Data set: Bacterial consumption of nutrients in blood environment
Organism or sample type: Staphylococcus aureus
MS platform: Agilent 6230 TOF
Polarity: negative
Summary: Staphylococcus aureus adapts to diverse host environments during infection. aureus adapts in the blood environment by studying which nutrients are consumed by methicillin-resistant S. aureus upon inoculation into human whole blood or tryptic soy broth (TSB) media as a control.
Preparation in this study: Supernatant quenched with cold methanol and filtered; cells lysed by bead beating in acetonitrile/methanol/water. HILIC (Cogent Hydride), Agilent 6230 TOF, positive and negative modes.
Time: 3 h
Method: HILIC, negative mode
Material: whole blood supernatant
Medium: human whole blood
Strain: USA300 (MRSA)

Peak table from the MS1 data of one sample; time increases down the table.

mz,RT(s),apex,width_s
496.302,107,1.1e4,5
544.248,107,1.0e4,12
388.066,108,3.7e4,21
182.038,108,3.6e4,8
173.982,108,3.4e4,6
265.143,108,2.7e4,8
543.257,108,2.3e4,14
159.022,108,2.3e4,6
133.946,108,2.0e4,9
681.347,108,1.8e4,9
785.516,108,1.7e4,34
457.115,108,1.7e4,6
309.162,108,1.6e4,10
463.212,108,1.6e4,5
439.024,108,1.5e4,8
353.207,108,1.4e4,10
469.136,108,1.4e4,8
130.954,108,1.4e4,5
78.918,108,1.4e4,8
711.359,108,1.3e4,5
252.925,108,1.3e4,5
971.366,108,1.3e4,5
147.027,108,1.3e4,8
283.132,108,1.2e4,8
455.111,108,1.2e4,14
329.053,108,1.2e4,14
457.180,108,1.2e4,6
160.969,108,1.2e4,8
169.984,108,1.1e4,18
725.365,108,1.0e4,8
269.127,108,1.0e4,5
474.125,108,9.9e3,11
741.367,108,9.8e3,10
518.223,108,9.4e3,9
524.108,109,3.5e4,10
256.913,109,3.5e4,10
491.044,109,2.7e4,8
700.173,109,2.3e4,12
283.037,109,2.3e4,8
456.106,109,2.2e4,13
483.148,109,2.0e4,10
565.185,109,1.9e4,6
612.289,109,1.8e4,7
234.028,109,1.7e4,7
779.388,109,1.6e4,20
182.997,109,1.5e4,10
664.258,109,1.4e4,9
232.932,109,1.4e4,12
568.246,109,1.4e4,6
697.343,109,1.3e4,4
479.022,109,1.2e4,5
371.987,109,1.2e4,4
248.045,109,1.2e4,5
695.358,109,1.1e4,9
590.106,109,1.1e4,4
285.045,109,1.1e4,9
727.354,109,1.0e4,6
451.187,110,3.6e4,22
348.939,110,1.3e4,4
610.997,110,1.2e4,5
571.132,110,1.1e4,21
378.913,110,1.1e4,11
236.951,110,1.0e4,6
589.024,110,8.5e3,6
765.373,111,1.8e4,19
199.803,111,1.5e4,6
852.294,111,1.1e4,8
543.137,111,9.7e3,7
550.086,112,2.0e4,16
116.926,112,1.2e4,6
496.076,112,7.8e3,17
873.189,112,6.7e3,4
249.964,113,1.4e4,43
1017.971,114,2.1e4,7
146.921,114,2.0e4,7
671.135,114,1.6e4,12
169.984,114,8.7e3,13
537.100,114,7.4e3,5
373.070,114,6.5e3,6
869.064,114,6.3e3,6
749.350,115,3.6e4,12
867.086,115,2.8e4,10
363.121,115,2.8e4,25
763.366,115,1.5e4,11
284.986,115,1.2e4,4
987.046,115,1.1e4,7
611.884,115,1.1e4,22
747.127,115,9.4e3,4
1115.951,115,8.7e3,5
883.060,115,7.3e3,5
508.999,116,2.8e4,10
707.307,116,1.9e4,8
891.385,116,1.8e4,20
268.988,116,1.7e4,33
628.956,116,1.5e4,8
530.981,116,1.1e4,8
1085.025,116,6.9e3,5
406.075,117,2.9e4,32
407.132,117,2.4e4,17
421.143,117,2.2e4,18
